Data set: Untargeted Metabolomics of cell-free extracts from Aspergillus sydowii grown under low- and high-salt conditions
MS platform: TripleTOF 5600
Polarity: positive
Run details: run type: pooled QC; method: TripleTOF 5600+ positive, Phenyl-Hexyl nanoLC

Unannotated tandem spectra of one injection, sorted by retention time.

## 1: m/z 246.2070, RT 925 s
{mz 88.0772; i 15 | mz 106.0865; i 3 | mz 157.9731; i 2 | mz 172.0977; i 4 | mz 176.1360; i 3 | mz 185.1553; i 34 | mz 187.9862; i 2 | mz 188.0998; i 4 | mz 200.1066; i 6 | mz 200.1260; i 2 | mz 228.0963; i 2 | mz 228.1303; i 2 | mz 228.2309; i 4 | mz 246.2067; i 100}

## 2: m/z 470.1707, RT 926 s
{mz 149.0944; i 4 | mz 212.1139; i 5 | mz 213.0605; i 12 | mz 215.1277; i 100 | mz 240.1087; i 50 | mz 259.1546; i 18 | mz 303.1805; i 23 | mz 347.2037; i 15 | mz 391.2283; i 7 | mz 435.2609; i 55 | mz 453.2737; i 15 | mz 470.1674; i 46}

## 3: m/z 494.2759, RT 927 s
{mz 293.1238; i 4 | mz 378.1779; i 33 | mz 423.2358; i 100 | mz 494.2700; i 15}

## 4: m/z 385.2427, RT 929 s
{mz 123.1168; i 32 | mz 143.0944; i 29 | mz 185.1239; i 23 | mz 202.1085; i 100 | mz 203.1071; i 28 | mz 216.1217; i 70 | mz 281.0493; i 90 | mz 297.1413; i 30 | mz 313.8631; i 23 | mz 324.2226; i 23 | mz 327.7000; i 32 | mz 367.2120; i 36 | mz 367.2460; i 37 | mz 371.2105; i 48}

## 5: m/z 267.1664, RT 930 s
{mz 129.0735; i 2 | mz 179.1140; i 2 | mz 181.0646; i 3 | mz 207.0788; i 2 | mz 207.1483; i 5 | mz 211.1150; i 2 | mz 219.1430; i 3 | mz 221.1346; i 6 | mz 221.1539; i 4 | mz 225.1143; i 2 | mz 249.1322; i 22 | mz 249.1583; i 12 | mz 249.1853; i 3 | mz 267.1689; i 100}

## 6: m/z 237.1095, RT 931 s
{mz 121.0054; i 5 | mz 131.0498; i 6 | mz 149.0606; i 6 | mz 154.9669; i 7 | mz 165.9034; i 10 | mz 181.1187; i 6 | mz 191.1174; i 7 | mz 195.0983; i 9 | mz 217.1416; i 47 | mz 219.0829; i 15 | mz 219.1562; i 82 | mz 219.2083; i 9 | mz 221.0871; i 7 | mz 237.1068; i 100}

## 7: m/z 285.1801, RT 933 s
{mz 123.1183; i 5 | mz 163.1149; i 4 | mz 174.1478; i 15 | mz 183.1138; i 100 | mz 211.1042; i 42 | mz 229.1174; i 9 | mz 239.0342; i 5 | mz 239.1799; i 10 | mz 257.2576; i 7 | mz 267.0860; i 4 | mz 267.1523; i 12 | mz 267.2002; i 27 | mz 285.1784; i 69}

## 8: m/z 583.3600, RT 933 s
{mz 216.1248; i 23 | mz 369.2379; i 44 | mz 395.2403; i 5 | mz 583.3538; i 100}

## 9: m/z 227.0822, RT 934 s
{mz 135.1182; i 6 | mz 139.1154; i 3 | mz 149.1331; i 5 | mz 151.1141; i 2 | mz 153.1288; i 7 | mz 163.1111; i 5 | mz 177.1264; i 4 | mz 181.1262; i 5 | mz 191.1085; i 11 | mz 209.0749; i 3 | mz 209.1149; i 18 | mz 209.1532; i 12 | mz 211.0292; i 2 | mz 227.0825; i 100}

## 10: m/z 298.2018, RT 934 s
{mz 167.1420; i 38 | mz 280.1897; i 4 | mz 282.0540; i 100 | mz 298.2031; i 75}

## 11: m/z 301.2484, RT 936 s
{mz 86.0973; i 27 | mz 184.1361; i 5 | mz 188.1632; i 100 | mz 199.1774; i 10 | mz 199.1870; i 5 | mz 227.1784; i 6 | mz 283.1888; i 9 | mz 301.2454; i 73}

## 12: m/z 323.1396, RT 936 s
{mz 109.1020; i 5 | mz 123.1146; i 7 | mz 130.0619; i 5 | mz 131.0485; i 87 | mz 146.0568; i 18 | mz 158.0589; i 73 | mz 160.0762; i 15 | mz 175.0866; i 19 | mz 288.1090; i 9 | mz 305.1276; i 100 | mz 305.2069; i 26 | mz 305.2327; i 5 | mz 305.2538; i 14 | mz 323.1379; i 31}

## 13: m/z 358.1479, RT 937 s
{mz 145.0521; i 7 | mz 155.0266; i 5 | mz 188.1599; i 6 | mz 202.1107; i 8 | mz 255.0643; i 5 | mz 255.0795; i 29 | mz 285.1813; i 14 | mz 294.1731; i 14 | mz 311.1477; i 100 | mz 313.1782; i 5 | mz 337.9895; i 6 | mz 340.1666; i 9 | mz 340.2941; i 6 | mz 358.1458; i 43}

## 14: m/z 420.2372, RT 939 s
{mz 123.1150; i 5 | mz 150.0195; i 3 | mz 171.1086; i 2 | mz 202.1044; i 3 | mz 216.1232; i 48 | mz 245.1548; i 2 | mz 291.2116; i 3 | mz 294.1812; i 16 | mz 367.2238; i 3 | mz 367.2342; i 3 | mz 385.2357; i 3 | mz 402.1966; i 3 | mz 402.2394; i 9 | mz 420.2393; i 100}

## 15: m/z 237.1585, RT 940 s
{mz 57.0723; i 4 | mz 149.0564; i 4 | mz 167.0702; i 4 | mz 187.0806; i 3 | mz 191.1151; i 14 | mz 191.1559; i 5 | mz 195.0973; i 4 | mz 195.9333; i 5 | mz 201.1576; i 4 | mz 217.1401; i 19 | mz 219.0734; i 6 | mz 219.1059; i 3 | mz 219.1533; i 64 | mz 237.1572; i 100}

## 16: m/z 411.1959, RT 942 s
{mz 83.0864; i 53 | mz 115.0407; i 49 | mz 129.0911; i 52 | mz 186.1098; i 100 | mz 191.0555; i 62 | mz 202.1058; i 57 | mz 306.1758; i 74 | mz 338.2380; i 61 | mz 353.1145; i 60 | mz 353.2091; i 80 | mz 393.1444; i 60 | mz 393.2079; i 54 | mz 393.2474; i 75 | mz 393.2742; i 57}

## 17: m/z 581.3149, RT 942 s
{mz 111.0486; i 7 | mz 215.1290; i 100 | mz 259.1456; i 6 | mz 259.1573; i 12 | mz 303.1771; i 23 | mz 347.1846; i 6 | mz 347.2063; i 8 | mz 347.2185; i 7 | mz 387.2025; i 14 | mz 413.2126; i 4 | mz 431.2422; i 9 | mz 475.2543; i 6 | mz 519.2874; i 10 | mz 563.3218; i 34}

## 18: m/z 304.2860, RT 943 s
{mz 81.0733; i 1 | mz 111.1199; i 4 | mz 123.1193; i 3 | mz 143.0947; i 3 | mz 184.1334; i 2 | mz 202.1031; i 3 | mz 243.1573; i 2 | mz 245.1502; i 3 | mz 286.2370; i 1 | mz 286.2790; i 13 | mz 304.2855; i 100}

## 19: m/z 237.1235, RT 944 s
{mz 149.0343; i 4 | mz 173.1253; i 4 | mz 177.1277; i 8 | mz 191.0562; i 5 | mz 191.1166; i 100 | mz 195.9338; i 9 | mz 217.1418; i 22 | mz 219.0811; i 8 | mz 219.1585; i 39}

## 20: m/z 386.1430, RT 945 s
{mz 123.1205; i 4 | mz 149.0478; i 5 | mz 155.0376; i 9 | mz 167.1150; i 5 | mz 202.1065; i 7 | mz 204.1138; i 5 | mz 207.0939; i 9 | mz 208.0302; i 5 | mz 227.1774; i 5 | mz 282.0668; i 7 | mz 296.1206; i 6 | mz 339.1380; i 60 | mz 368.2148; i 6 | mz 386.1451; i 100}

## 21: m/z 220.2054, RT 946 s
{mz 122.0964; i 1 | mz 136.1115; i 4 | mz 150.1295; i 2 | mz 185.1124; i 5 | mz 185.1530; i 1 | mz 202.1332; i 1 | mz 204.1504; i 3 | mz 205.1573; i 31 | mz 220.2040; i 100}

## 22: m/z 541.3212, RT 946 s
{mz 133.0866; i 5 | mz 215.1273; i 100 | mz 259.1491; i 18 | mz 259.1685; i 4 | mz 303.1837; i 30 | mz 329.2063; i 5 | mz 347.2057; i 15 | mz 523.3025; i 7 | mz 523.3264; i 5}

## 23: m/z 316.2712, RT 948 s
{mz 60.0588; i 100 | mz 123.1209; i 24 | mz 157.0996; i 53 | mz 202.1042; i 25 | mz 210.0307; i 25 | mz 216.1228; i 65 | mz 257.0503; i 78 | mz 263.1645; i 58 | mz 275.0435; i 26 | mz 275.0617; i 100 | mz 281.1292; i 24 | mz 298.0952; i 35 | mz 298.1317; i 84 | mz 299.1972; i 25}

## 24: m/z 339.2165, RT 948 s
{mz 229.1594; i 12 | mz 247.1684; i 100 | mz 275.1574; i 4 | mz 293.1787; i 66 | mz 303.1588; i 7}

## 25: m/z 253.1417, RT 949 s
{mz 133.1001; i 5 | mz 175.0499; i 5 | mz 175.1455; i 4 | mz 179.1116; i 8 | mz 195.0975; i 4 | mz 197.1187; i 15 | mz 217.1142; i 5 | mz 217.1263; i 9 | mz 217.1568; i 6 | mz 225.1577; i 6 | mz 233.1419; i 5 | mz 235.1381; i 35 | mz 235.1657; i 4 | mz 253.1439; i 100}

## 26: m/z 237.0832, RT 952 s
{mz 57.0721; i 6 | mz 89.0612; i 6 | mz 125.0593; i 11 | mz 149.0226; i 24 | mz 165.9032; i 8 | mz 177.1214; i 7 | mz 181.1190; i 8 | mz 191.0878; i 6 | mz 191.1140; i 8 | mz 191.1366; i 8 | mz 191.1801; i 6 | mz 217.1394; i 63 | mz 219.0835; i 37 | mz 219.1558; i 100}

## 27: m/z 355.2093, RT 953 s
{mz 73.0474; i 11 | mz 202.1084; i 5 | mz 243.1004; i 6 | mz 255.0551; i 8 | mz 267.0005; i 100 | mz 273.0613; i 13 | mz 273.0745; i 5 | mz 281.0520; i 7 | mz 285.0111; i 9 | mz 291.1588; i 8 | mz 309.1626; i 6 | mz 337.1805; i 7 | mz 337.2596; i 7 | mz 339.0370; i 9}

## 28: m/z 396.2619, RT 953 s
{mz 227.0416; i 3 | mz 227.0511; i 4 | mz 229.1438; i 45 | mz 273.1850; i 16 | mz 343.2012; i 3 | mz 360.1622; i 12 | mz 361.2207; i 23 | mz 361.2474; i 3 | mz 396.2650; i 100}

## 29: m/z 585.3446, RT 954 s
{mz 133.0837; i 8 | mz 215.1281; i 100 | mz 259.1565; i 38 | mz 285.1638; i 5 | mz 303.1748; i 26 | mz 347.1944; i 5 | mz 347.2202; i 12 | mz 355.2078; i 8 | mz 355.2320; i 5 | mz 567.3140; i 6 | mz 567.3378; i 7 | mz 585.3486; i 12}

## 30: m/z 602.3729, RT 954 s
{mz 89.0609; i 7 | mz 133.0863; i 8 | mz 215.1271; i 100 | mz 259.1513; i 23 | mz 303.1788; i 28 | mz 347.2075; i 19 | mz 391.2302; i 11 | mz 435.2649; i 6 | mz 479.2870; i 11 | mz 523.3160; i 14 | mz 567.3134; i 10 | mz 567.3566; i 13}

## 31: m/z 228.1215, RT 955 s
{mz 113.9618; i 29 | mz 128.9520; i 35 | mz 141.9563; i 53 | mz 142.9974; i 20 | mz 145.9603; i 29 | mz 166.0800; i 26 | mz 175.0879; i 25 | mz 175.1575; i 23 | mz 180.0856; i 41 | mz 182.0933; i 99 | mz 184.1008; i 35 | mz 186.9901; i 100 | mz 187.0378; i 21 | mz 228.1196; i 49}

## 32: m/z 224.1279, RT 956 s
{mz 137.9645; i 14 | mz 138.9729; i 15 | mz 141.9376; i 5 | mz 141.9624; i 8 | mz 164.1098; i 18 | mz 178.0601; i 6 | mz 178.1232; i 62 | mz 182.1233; i 7 | mz 182.9632; i 69 | mz 182.9996; i 8 | mz 183.0511; i 8 | mz 196.1316; i 100 | mz 208.0318; i 52 | mz 224.1304; i 78}

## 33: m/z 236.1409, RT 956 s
{mz 123.1184; i 1 | mz 136.0518; i 10 | mz 142.1224; i 13 | mz 162.0901; i 1 | mz 175.1535; i 1 | mz 176.0828; i 1 | mz 176.1510; i 1 | mz 180.1094; i 2 | mz 189.9894; i 1 | mz 190.1213; i 2 | mz 195.0762; i 1 | mz 208.1102; i 2 | mz 218.1948; i 4 | mz 236.1411; i 100}

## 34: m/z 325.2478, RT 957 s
{mz 202.1087; i 10 | mz 213.1708; i 6 | mz 251.1650; i 10 | mz 255.1695; i 8 | mz 271.1679; i 12 | mz 272.1999; i 33 | mz 273.1842; i 50 | mz 289.1779; i 14 | mz 290.2061; i 39 | mz 291.1978; i 19 | mz 307.1837; i 14 | mz 307.2035; i 8 | mz 308.2201; i 9 | mz 325.2460; i 100}

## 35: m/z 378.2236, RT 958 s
{mz 122.0548; i 32 | mz 123.1157; i 5 | mz 148.0693; i 6 | mz 194.1521; i 2 | mz 202.1065; i 4 | mz 202.1159; i 2 | mz 204.1310; i 7 | mz 232.1528; i 2 | mz 360.1291; i 3 | mz 360.1874; i 2 | mz 360.2129; i 3 | mz 360.2401; i 4 | mz 360.2758; i 5 | mz 378.2242; i 100}

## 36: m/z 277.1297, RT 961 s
{mz 115.0436; i 4 | mz 157.0495; i 100 | mz 202.1064; i 5 | mz 203.0908; i 19 | mz 256.8365; i 8}

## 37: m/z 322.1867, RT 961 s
{mz 145.0492; i 20 | mz 158.9751; i 11 | mz 160.9943; i 27 | mz 172.1130; i 28 | mz 175.9759; i 10 | mz 188.0130; i 11 | mz 188.9878; i 48 | mz 203.0936; i 9 | mz 206.9941; i 9 | mz 219.1736; i 16 | mz 234.0155; i 62 | mz 304.1580; i 100 | mz 304.1927; i 27 | mz 304.2307; i 14}

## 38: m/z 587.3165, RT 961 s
{mz 123.1193; i 3 | mz 125.0985; i 2 | mz 202.1080; i 4 | mz 216.1219; i 27 | mz 242.1308; i 3 | mz 326.1917; i 4 | mz 333.1740; i 3 | mz 373.1948; i 45 | mz 587.3166; i 100}

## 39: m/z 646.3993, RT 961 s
{mz 133.0847; i 9 | mz 215.1263; i 100 | mz 259.1540; i 29 | mz 303.1789; i 35 | mz 347.2049; i 22 | mz 391.2187; i 7 | mz 611.3518; i 12 | mz 611.3862; i 13 | mz 646.4004; i 14}

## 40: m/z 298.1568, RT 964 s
{mz 134.0682; i 6 | mz 144.0791; i 9 | mz 182.0618; i 13 | mz 199.0893; i 5 | mz 252.1977; i 9 | mz 253.1419; i 4 | mz 281.1298; i 9 | mz 282.0541; i 100 | mz 298.1562; i 74}

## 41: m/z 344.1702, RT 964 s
{mz 143.0954; i 50 | mz 155.1128; i 25 | mz 185.1387; i 26 | mz 202.1115; i 77 | mz 226.0735; i 27 | mz 262.1828; i 32 | mz 273.1836; i 51 | mz 282.0421; i 72 | mz 284.1809; i 38 | mz 291.2010; i 28 | mz 298.0563; i 25 | mz 309.1947; i 100 | mz 326.1488; i 41 | mz 326.1902; i 46}

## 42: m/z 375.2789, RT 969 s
{mz 270.9915; i 4 | mz 321.2397; i 5 | mz 339.2631; i 8 | mz 355.2616; i 7 | mz 357.2685; i 100 | mz 359.0691; i 9 | mz 375.2766; i 21}

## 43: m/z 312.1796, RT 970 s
{mz 123.1190; i 26 | mz 180.1373; i 99 | mz 198.1415; i 23 | mz 202.1082; i 30 | mz 249.1257; i 44 | mz 266.2143; i 27 | mz 271.2748; i 19 | mz 276.2012; i 68 | mz 277.2108; i 17 | mz 294.1163; i 28 | mz 294.1392; i 20 | mz 294.1574; i 50 | mz 294.2135; i 100 | mz 294.2494; i 20}

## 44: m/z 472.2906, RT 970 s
{mz 123.1177; i 3 | mz 216.1232; i 23 | mz 258.1703; i 44 | mz 472.2920; i 100}

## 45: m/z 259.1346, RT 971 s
{mz 129.0513; i 18 | mz 131.0852; i 35 | mz 159.0913; i 22 | mz 171.1120; i 18 | mz 189.1302; i 57 | mz 189.1403; i 24 | mz 201.0904; i 100 | mz 213.1675; i 20 | mz 223.1654; i 26 | mz 241.0865; i 43 | mz 241.1286; i 35 | mz 241.1451; i 16 | mz 242.1462; i 21 | mz 259.1386; i 16}

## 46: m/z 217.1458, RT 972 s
{mz 55.0216; i 8 | mz 69.0719; i 27 | mz 89.0618; i 11 | mz 111.0472; i 9 | mz 111.1178; i 100 | mz 113.0612; i 82 | mz 129.0691; i 16 | mz 129.1269; i 35 | mz 141.0888; i 38 | mz 147.0822; i 13 | mz 155.0718; i 30 | mz 173.0801; i 35 | mz 199.0976; i 6 | mz 199.1707; i 38}

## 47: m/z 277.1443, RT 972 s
{mz 102.0938; i 13 | mz 159.0831; i 24 | mz 173.0970; i 12 | mz 184.1330; i 12 | mz 199.1109; i 22 | mz 201.0960; i 54 | mz 213.1325; i 21 | mz 217.1403; i 26 | mz 219.1595; i 12 | mz 241.1212; i 52 | mz 242.1688; i 13 | mz 256.8365; i 23 | mz 257.1744; i 15 | mz 259.1317; i 100}

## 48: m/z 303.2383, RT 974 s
{mz 60.0577; i 100 | mz 143.0905; i 10 | mz 151.0381; i 48 | mz 177.1160; i 9 | mz 202.1059; i 12 | mz 229.1255; i 10 | mz 257.1387; i 38 | mz 257.2301; i 8 | mz 257.2504; i 8 | mz 267.1984; i 13 | mz 282.1399; i 12 | mz 285.1314; i 25 | mz 285.1659; i 15 | mz 285.2215; i 14}

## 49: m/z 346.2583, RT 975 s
{mz 193.1537; i 8 | mz 210.1870; i 29 | mz 212.1983; i 14 | mz 213.1831; i 10 | mz 228.1962; i 14 | mz 230.2123; i 47 | mz 275.1939; i 14 | mz 288.1553; i 27 | mz 298.2339; i 52 | mz 311.2055; i 13 | mz 328.2196; i 15 | mz 329.2151; i 9 | mz 329.2331; i 9 | mz 346.2548; i 100}

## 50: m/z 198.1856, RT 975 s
{mz 97.0667; i 2 | mz 97.1045; i 3 | mz 111.0831; i 1 | mz 114.0912; i 2 | mz 129.0058; i 3 | mz 142.1238; i 1 | mz 156.9797; i 1 | mz 157.0387; i 4 | mz 157.0584; i 2 | mz 163.1446; i 17 | mz 180.0729; i 1 | mz 180.1808; i 1 | mz 181.1581; i 16 | mz 198.1831; i 100}

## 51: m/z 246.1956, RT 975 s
{mz 180.1714; i 5 | mz 183.1671; i 5 | mz 208.1682; i 13 | mz 210.1736; i 21 | mz 226.1799; i 17 | mz 228.1862; i 100}

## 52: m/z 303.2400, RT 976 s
{mz 60.0573; i 100 | mz 137.0938; i 9 | mz 151.0388; i 40 | mz 238.1791; i 19 | mz 240.0838; i 19 | mz 257.1867; i 6 | mz 267.1532; i 7 | mz 285.1164; i 21 | mz 285.2222; i 48}

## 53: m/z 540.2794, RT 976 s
{mz 253.1138; i 2 | mz 266.1730; i 3 | mz 295.0879; i 3 | mz 297.1088; i 18 | mz 298.1118; i 11 | mz 299.1099; i 3 | mz 299.1389; i 1 | mz 356.1319; i 2 | mz 369.1383; i 2 | mz 425.2277; i 1 | mz 481.2672; i 1 | mz 522.2697; i 6 | mz 522.3249; i 2 | mz 540.2838; i 100}

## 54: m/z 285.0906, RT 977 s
{mz 153.9941; i 11 | mz 171.0212; i 41 | mz 183.0229; i 7 | mz 239.0851; i 100 | mz 267.0802; i 4 | mz 285.0927; i 10}

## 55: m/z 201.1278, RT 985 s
{mz 109.1001; i 20 | mz 128.0703; i 4 | mz 131.0883; i 6 | mz 137.1386; i 4 | mz 143.0855; i 6 | mz 155.1061; i 100 | mz 159.0773; i 5 | mz 183.1142; i 19 | mz 183.1291; i 7 | mz 184.0734; i 13 | mz 201.1316; i 91}

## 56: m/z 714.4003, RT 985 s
{mz 227.0400; i 8 | mz 266.0613; i 33 | mz 267.0692; i 100 | mz 332.1378; i 7 | mz 347.1492; i 5 | mz 348.1436; i 26 | mz 349.1472; i 51 | mz 350.1520; i 5 | mz 366.1485; i 23 | mz 367.1575; i 53 | mz 384.1695; i 33 | mz 385.1659; i 74 | mz 438.1751; i 6 | mz 478.1953; i 18}

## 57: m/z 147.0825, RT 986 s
{mz 61.0306; i 24 | mz 89.0615; i 76 | mz 119.0848; i 9 | mz 147.0808; i 100}

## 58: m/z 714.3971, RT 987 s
{mz 227.0376; i 7 | mz 266.0578; i 36 | mz 267.0668; i 100 | mz 332.1431; i 9 | mz 348.1396; i 20 | mz 349.1453; i 58 | mz 350.1542; i 9 | mz 366.1490; i 23 | mz 367.1574; i 58 | mz 384.1694; i 19 | mz 385.1653; i 79 | mz 438.1776; i 5 | mz 478.2000; i 15}

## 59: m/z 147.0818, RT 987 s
{mz 61.0314; i 20 | mz 89.0617; i 66 | mz 119.0869; i 7 | mz 147.0814; i 100}

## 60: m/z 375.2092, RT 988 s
{mz 145.0576; i 13 | mz 202.1156; i 20 | mz 243.0895; i 43 | mz 268.9952; i 17 | mz 270.9933; i 100 | mz 283.0479; i 48 | mz 339.1849; i 61 | mz 339.2161; i 93 | mz 357.0691; i 10 | mz 357.1936; i 27 | mz 358.2116; i 20 | mz 359.0443; i 17 | mz 359.0584; i 96 | mz 359.0813; i 83}

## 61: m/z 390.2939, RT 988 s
{mz 60.0583; i 100 | mz 202.1051; i 41 | mz 266.0627; i 29 | mz 282.0577; i 20 | mz 291.1726; i 72 | mz 349.1483; i 25 | mz 354.2363; i 40 | mz 355.2431; i 34 | mz 357.0504; i 23 | mz 369.1904; i 23 | mz 370.1805; i 23 | mz 372.1784; i 29 | mz 372.2574; i 55 | mz 372.3036; i 29}

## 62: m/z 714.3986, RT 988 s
{mz 227.0394; i 10 | mz 238.0681; i 8 | mz 266.0612; i 30 | mz 267.0676; i 100 | mz 332.1404; i 9 | mz 348.1437; i 31 | mz 349.1448; i 66 | mz 366.1493; i 17 | mz 367.1593; i 69 | mz 384.1715; i 32 | mz 385.1665; i 81 | mz 438.1675; i 8 | mz 438.1934; i 7 | mz 478.1938; i 12}

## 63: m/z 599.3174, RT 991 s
{mz 123.1171; i 2 | mz 202.1085; i 2 | mz 216.1231; i 30 | mz 229.1437; i 2 | mz 338.1988; i 5 | mz 345.1659; i 3 | mz 385.1969; i 49 | mz 411.2082; i 3 | mz 599.3154; i 100}

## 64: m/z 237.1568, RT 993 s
{mz 107.0874; i 2 | mz 119.0832; i 4 | mz 131.0339; i 3 | mz 135.0804; i 10 | mz 163.0921; i 2 | mz 173.1019; i 2 | mz 177.1264; i 2 | mz 191.1415; i 5 | mz 201.1236; i 2 | mz 217.1394; i 14 | mz 219.1052; i 3 | mz 219.1553; i 25 | mz 227.0355; i 2 | mz 237.1532; i 100}

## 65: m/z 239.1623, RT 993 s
{mz 105.0318; i 5 | mz 151.0324; i 5 | mz 163.0771; i 61 | mz 193.0428; i 9 | mz 197.0824; i 3 | mz 197.1438; i 3 | mz 221.0923; i 6 | mz 221.1112; i 3 | mz 221.1279; i 6 | mz 222.1593; i 3 | mz 239.1617; i 100}

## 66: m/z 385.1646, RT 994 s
{mz 147.0633; i 13 | mz 221.0774; i 18 | mz 227.0381; i 100 | mz 255.0145; i 17 | mz 267.0660; i 41 | mz 281.0496; i 42 | mz 293.2092; i 13 | mz 331.1364; i 16 | mz 339.1924; i 28 | mz 349.1444; i 91 | mz 349.2045; i 16 | mz 367.1461; i 37 | mz 367.1697; i 30 | mz 367.2669; i 31}

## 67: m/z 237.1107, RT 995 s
{mz 123.0052; i 6 | mz 131.0371; i 7 | mz 135.0809; i 31 | mz 149.0928; i 8 | mz 165.9013; i 6 | mz 177.0755; i 6 | mz 191.1427; i 16 | mz 195.0941; i 9 | mz 195.9281; i 7 | mz 201.1667; i 6 | mz 217.1426; i 67 | mz 219.0863; i 21 | mz 219.1562; i 100 | mz 237.1117; i 63}

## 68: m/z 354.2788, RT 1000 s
{mz 185.1313; i 3 | mz 197.1369; i 3 | mz 199.1455; i 4 | mz 209.1337; i 5 | mz 215.1741; i 3 | mz 223.1508; i 3 | mz 227.1392; i 4 | mz 227.1520; i 3 | mz 227.1796; i 4 | mz 294.2288; i 3 | mz 295.2118; i 3 | mz 319.2430; i 19 | mz 337.2499; i 55 | mz 354.2812; i 100}

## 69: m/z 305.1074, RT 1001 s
{mz 121.0645; i 43 | mz 123.0424; i 75 | mz 141.0311; i 34 | mz 149.0256; i 35 | mz 155.0461; i 72 | mz 165.0524; i 99 | mz 167.0695; i 100 | mz 199.0698; i 55 | mz 203.1061; i 41 | mz 213.1531; i 56 | mz 227.1337; i 44 | mz 245.1203; i 45 | mz 284.1819; i 65 | mz 287.1979; i 90}

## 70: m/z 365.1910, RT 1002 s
{mz 115.0371; i 4 | mz 133.0468; i 4 | mz 150.1080; i 9 | mz 151.1109; i 18 | mz 163.1159; i 6 | mz 167.1029; i 5 | mz 198.1109; i 100 | mz 257.1855; i 5 | mz 285.1726; i 9 | mz 285.1883; i 5 | mz 301.2042; i 12 | mz 347.1788; i 13 | mz 347.2093; i 13 | mz 365.1874; i 41}

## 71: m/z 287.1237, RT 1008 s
{mz 202.1112; i 5 | mz 226.2177; i 100 | mz 241.2253; i 7 | mz 269.0703; i 4 | mz 269.2268; i 6 | mz 270.2443; i 11}

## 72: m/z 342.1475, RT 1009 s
{mz 70.0669; i 60 | mz 149.0930; i 9 | mz 183.0596; i 9 | mz 185.1549; i 20 | mz 202.1148; i 12 | mz 242.2110; i 24 | mz 242.2240; i 13 | mz 289.1458; i 10 | mz 295.1393; i 13 | mz 295.1552; i 10 | mz 306.1707; i 13 | mz 324.1410; i 100 | mz 324.2164; i 16 | mz 325.9910; i 11}

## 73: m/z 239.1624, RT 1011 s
{mz 93.0693; i 2 | mz 123.0023; i 8 | mz 123.0777; i 4 | mz 151.0341; i 5 | mz 163.0786; i 10 | mz 165.0192; i 5 | mz 193.0431; i 13 | mz 195.1341; i 2 | mz 197.0713; i 5 | mz 211.1823; i 4 | mz 221.0908; i 4 | mz 221.1578; i 6 | mz 222.1002; i 2 | mz 239.1620; i 100}

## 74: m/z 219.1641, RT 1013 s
{mz 57.0732; i 7 | mz 127.1137; i 29 | mz 145.1239; i 5 | mz 173.0111; i 6 | mz 201.1030; i 12 | mz 201.1465; i 100 | mz 203.1400; i 8 | mz 217.1404; i 28}

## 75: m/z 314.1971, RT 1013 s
{mz 123.1174; i 100 | mz 182.1160; i 29 | mz 182.1491; i 46 | mz 185.1181; i 12 | mz 189.1675; i 7 | mz 202.1041; i 11 | mz 244.1174; i 8 | mz 245.0265; i 8 | mz 254.8659; i 11 | mz 256.2318; i 25 | mz 278.2191; i 47 | mz 297.1577; i 7 | mz 297.1763; i 16 | mz 314.1926; i 48}

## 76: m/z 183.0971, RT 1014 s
{mz 80.9936; i 6 | mz 97.9690; i 23 | mz 98.9841; i 22 | mz 105.0325; i 17 | mz 127.0171; i 30 | mz 137.0565; i 12 | mz 137.1313; i 9 | mz 137.9633; i 36 | mz 138.9738; i 13 | mz 141.9387; i 14 | mz 141.9583; i 100 | mz 155.0463; i 52 | mz 155.0622; i 16 | mz 165.1261; i 8}

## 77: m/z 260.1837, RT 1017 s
{mz 91.0565; i 6 | mz 173.0108; i 9 | mz 186.1191; i 5 | mz 190.1294; i 12 | mz 209.0298; i 12 | mz 216.0882; i 5 | mz 217.1409; i 100 | mz 219.1567; i 65 | mz 225.0612; i 30 | mz 225.1382; i 4 | mz 225.1528; i 14 | mz 242.0970; i 4 | mz 260.1854; i 20}

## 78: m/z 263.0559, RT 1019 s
{mz 135.0838; i 4 | mz 139.0401; i 16 | mz 185.1319; i 5 | mz 199.1327; i 2 | mz 201.1766; i 2 | mz 202.1391; i 11 | mz 203.1495; i 3 | mz 217.1503; i 2 | mz 227.1405; i 5 | mz 233.1522; i 3 | mz 245.1023; i 9 | mz 245.1550; i 8 | mz 246.1398; i 3 | mz 263.0565; i 100}

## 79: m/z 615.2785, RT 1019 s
{mz 144.1006; i 81 | mz 172.0963; i 26 | mz 213.0467; i 7 | mz 351.2102; i 5 | mz 357.2271; i 7 | mz 385.2161; i 30 | mz 428.2419; i 6 | mz 444.1845; i 9 | mz 475.2334; i 7 | mz 515.2521; i 30 | mz 540.2510; i 54 | mz 583.2626; i 5 | mz 597.3418; i 5 | mz 615.2794; i 100}

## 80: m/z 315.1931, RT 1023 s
{mz 184.1345; i 14 | mz 185.1402; i 7 | mz 223.0612; i 8 | mz 251.0905; i 6 | mz 251.1754; i 11 | mz 256.2370; i 10 | mz 257.2303; i 32 | mz 269.1891; i 23 | mz 279.2285; i 13 | mz 280.1857; i 10 | mz 294.8527; i 12 | mz 297.1924; i 33 | mz 297.2398; i 11 | mz 315.1894; i 100}

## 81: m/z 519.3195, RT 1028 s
{mz 147.0694; i 7 | mz 221.0827; i 5 | mz 265.0233; i 2 | mz 275.2753; i 2 | mz 281.0516; i 43 | mz 289.1842; i 2 | mz 326.9681; i 11 | mz 341.0215; i 4 | mz 341.0424; i 3 | mz 383.2528; i 4 | mz 415.0356; i 13 | mz 419.2350; i 9 | mz 483.3413; i 11 | mz 519.3217; i 100}

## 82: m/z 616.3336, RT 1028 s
{mz 159.0647; i 7 | mz 201.1167; i 5 | mz 216.1271; i 21 | mz 258.1749; i 28 | mz 274.2795; i 17 | mz 360.1491; i 5 | mz 360.1576; i 4 | mz 360.1664; i 12 | mz 360.1790; i 12 | mz 386.1851; i 5 | mz 402.2115; i 46 | mz 428.2325; i 9 | mz 586.4152; i 5 | mz 616.3422; i 100}

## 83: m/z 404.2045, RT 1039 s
{mz 253.1062; i 12 | mz 270.2723; i 11 | mz 302.2063; i 10 | mz 324.2797; i 11 | mz 350.2340; i 9 | mz 350.2934; i 16 | mz 351.2613; i 9 | mz 359.1465; i 12 | mz 363.1256; i 16 | mz 368.2966; i 22 | mz 369.2019; i 14 | mz 386.1659; i 11 | mz 386.1991; i 10 | mz 386.3131; i 100}

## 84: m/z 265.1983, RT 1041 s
{mz 91.0549; i 4 | mz 119.0828; i 5 | mz 167.0862; i 7 | mz 205.0646; i 5 | mz 217.1385; i 99 | mz 219.1542; i 100 | mz 229.0938; i 6 | mz 237.1685; i 6 | mz 245.1689; i 30 | mz 247.1033; i 5 | mz 247.1386; i 8 | mz 247.1855; i 16 | mz 265.1967; i 24}

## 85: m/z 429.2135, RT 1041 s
{mz 133.0651; i 100 | mz 209.1191; i 5 | mz 237.1123; i 25 | mz 256.2682; i 20 | mz 265.0526; i 9 | mz 265.1288; i 12 | mz 279.1231; i 20 | mz 293.1644; i 11 | mz 293.1832; i 8 | mz 318.2998; i 27 | mz 355.1745; i 8 | mz 371.2363; i 4 | mz 411.2404; i 40 | mz 411.2704; i 4}

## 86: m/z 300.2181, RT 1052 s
{mz 187.0017; i 4 | mz 216.1196; i 24 | mz 254.1036; i 24 | mz 254.1918; i 16 | mz 254.2034; i 10 | mz 282.2449; i 11 | mz 284.0508; i 100 | mz 300.2202; i 34}

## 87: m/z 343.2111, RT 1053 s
{mz 195.1385; i 85 | mz 240.2328; i 76 | mz 253.1959; i 6 | mz 255.1598; i 100}

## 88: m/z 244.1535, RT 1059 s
{mz 85.0659; i 6 | mz 86.0982; i 21 | mz 132.1015; i 15 | mz 198.1507; i 100}

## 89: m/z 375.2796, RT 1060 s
{mz 339.2615; i 9 | mz 355.2621; i 12 | mz 357.2700; i 100 | mz 375.2823; i 24}

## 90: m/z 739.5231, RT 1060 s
{mz 149.1307; i 5 | mz 155.1062; i 14 | mz 173.1187; i 5 | mz 195.1362; i 33 | mz 213.1476; i 7 | mz 259.1672; i 7 | mz 277.2206; i 10 | mz 295.2231; i 8 | mz 331.1895; i 6 | mz 337.2545; i 10 | mz 355.2631; i 100 | mz 373.2756; i 35 | mz 373.2966; i 8 | mz 431.2830; i 8}

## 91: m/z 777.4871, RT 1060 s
{mz 351.1850; i 11 | mz 369.1952; i 100 | mz 777.4799; i 37}
